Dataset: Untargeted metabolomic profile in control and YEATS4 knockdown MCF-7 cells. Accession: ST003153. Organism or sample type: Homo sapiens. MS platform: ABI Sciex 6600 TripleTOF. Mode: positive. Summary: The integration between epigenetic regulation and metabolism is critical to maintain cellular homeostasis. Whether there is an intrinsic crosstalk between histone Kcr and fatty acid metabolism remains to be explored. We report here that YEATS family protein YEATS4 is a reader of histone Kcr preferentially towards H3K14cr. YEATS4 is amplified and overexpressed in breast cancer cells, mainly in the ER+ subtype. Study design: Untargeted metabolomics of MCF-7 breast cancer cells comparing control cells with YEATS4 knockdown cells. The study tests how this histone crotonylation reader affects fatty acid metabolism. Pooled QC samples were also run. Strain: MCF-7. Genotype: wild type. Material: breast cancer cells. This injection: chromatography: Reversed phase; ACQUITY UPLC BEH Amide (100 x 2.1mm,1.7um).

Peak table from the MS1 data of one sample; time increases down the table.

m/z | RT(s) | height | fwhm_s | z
314.800 | 306 | 3.4e4 | 9 | 1
124.091 | 309 | 2.2e4 | 6 | 1
117.070 | 311 | 3.5e4 | 4 | -
161.098 | 311 | 3.2e4 | 5 | 1
116.074 | 312 | 6.1e4 | 15 | -
120.105 | 312 | 2.1e4 | 20 | -
70.067 | 313 | 3.7e4 | 14 | 1
131.123 | 315 | 4.6e4 | 6 | 1
114.095 | 315 | 3.9e4 | 6 | 1
417.264 | 318 | 7.7e4 | 3 | 1
187.115 | 318 | 7.6e4 | 4 | -
170.124 | 320 | 4.4e4 | 4 | 1
110.030 | 322 | 2.9e4 | 3 | -
86.063 | 323 | 1.8e4 | 3 | -
351.083 | 324 | 4.0e4 | 4 | 1
203.146 | 324 | 7.6e4 | 4 | -
90.058 | 325 | 1.6e5 | 6 | -
170.038 | 325 | 3.6e4 | 6 | -
154.064 | 326 | 1.9e4 | 4 | 1
132.081 | 326 | 3.7e6 | 4 | 1
263.157 | 326 | 7.7e4 | 4 | 1
247.067 | 326 | 7.4e4 | 3 | -
114.069 | 326 | 3.4e4 | 4 | -
173.026 | 326 | 1.7e4 | 2 | -
120.070 | 329 | 3.7e5 | 3 | -
74.062 | 329 | 1.9e5 | 3 | 1
102.058 | 329 | 1.3e5 | 3 | 1
247.149 | 329 | 4.0e4 | 3 | -
351.082 | 329 | 1.9e4 | 3 | -
173.097 | 329 | 1.4e4 | 3 | -
188.109 | 330 | 5.9e4 | 3 | -
587.175 | 330 | 2.4e4 | 3 | -
305.082 | 331 | 9.9e4 | 3 | -
327.065 | 331 | 2.3e4 | 2 | -
162.119 | 332 | 8.0e5 | 3 | 1
164.036 | 332 | 2.7e5 | 3 | 1
268.024 | 332 | 2.5e4 | 3 | -
387.087 | 332 | 2.2e4 | 3 | -
352.013 | 332 | 3.3e4 | 7 | 1
134.023 | 332 | 3.2e4 | 8 | -
184.101 | 333 | 1.0e5 | 5 | 1
328.049 | 333 | 6.8e4 | 7 | 1
298.036 | 334 | 3.9e4 | 7 | 1
496.979 | 334 | 3.7e4 | 7 | 1
414.972 | 334 | 2.7e4 | 7 | 1
574.069 | 334 | 1.7e4 | 4 | 1
269.009 | 335 | 1.8e6 | 5 | 1
187.003 | 335 | 8.2e5 | 5 | 1
433.024 | 335 | 4.2e5 | 4 | 1
515.031 | 335 | 4.0e5 | 4 | 1
538.992 | 335 | 2.6e5 | 5 | 1
621.000 | 335 | 2.1e5 | 4 | 1
597.038 | 335 | 2.1e5 | 4 | 1
104.996 | 335 | 1.9e5 | 7 | 1
374.979 | 335 | 1.7e5 | 6 | 1
679.044 | 335 | 1.3e5 | 4 | 1
351.017 | 335 | 1.3e5 | 5 | -
785.014 | 335 | 1.2e5 | 4 | 1
761.051 | 335 | 8.6e4 | 4 | 1
867.021 | 335 | 8.0e4 | 4 | 1
726.969 | 335 | 7.9e4 | 5 | 1
808.975 | 335 | 7.1e4 | 5 | 1
843.059 | 335 | 5.8e4 | 4 | 1
949.027 | 335 | 5.7e4 | 4 | 1
890.983 | 335 | 4.3e4 | 4 | 1
925.065 | 335 | 3.5e4 | 4 | 1
579.994 | 335 | 3.1e4 | 4 | 2
568.016 | 335 | 3.1e4 | 4 | 1
550.972 | 335 | 2.9e4 | 4 | 1
591.975 | 335 | 2.6e4 | 5 | 1
509.969 | 335 | 2.6e4 | 5 | 2
1031.034 | 335 | 2.4e4 | 4 | 1
1007.072 | 335 | 2.4e4 | 4 | 1
673.983 | 335 | 2.4e4 | 4 | 2
662.002 | 335 | 2.4e4 | 4 | 1
650.024 | 335 | 2.0e4 | 4 | 2
603.958 | 335 | 2.0e4 | 5 | 1
755.990 | 335 | 1.9e4 | 4 | 2
1054.999 | 335 | 1.9e4 | 4 | 1
521.950 | 335 | 1.8e4 | 5 | 1
744.009 | 335 | 1.8e4 | 4 | 2
609.018 | 335 | 1.7e4 | 4 | 2
732.030 | 335 | 1.6e4 | 4 | 1
527.011 | 335 | 1.5e4 | 4 | 2
540.973 | 335 | 1.5e4 | 7 | -
292.972 | 335 | 2.9e5 | 7 | 1
456.985 | 335 | 2.1e5 | 5 | 1
703.007 | 335 | 1.7e5 | 4 | 1
226.996 | 335 | 1.5e5 | 7 | 1
644.962 | 335 | 9.3e4 | 5 | 1
562.954 | 335 | 7.3e4 | 6 | 1
144.989 | 335 | 5.6e4 | 7 | -
972.988 | 335 | 3.2e4 | 4 | 1
578.986 | 335 | 2.9e4 | 7 | -
832.936 | 335 | 2.5e4 | 5 | 1
632.979 | 335 | 2.3e4 | 4 | 2
714.988 | 335 | 2.2e4 | 4 | 2
685.965 | 335 | 1.9e4 | 5 | 1
767.974 | 335 | 1.8e4 | 4 | 1
796.993 | 335 | 1.6e4 | 4 | 2
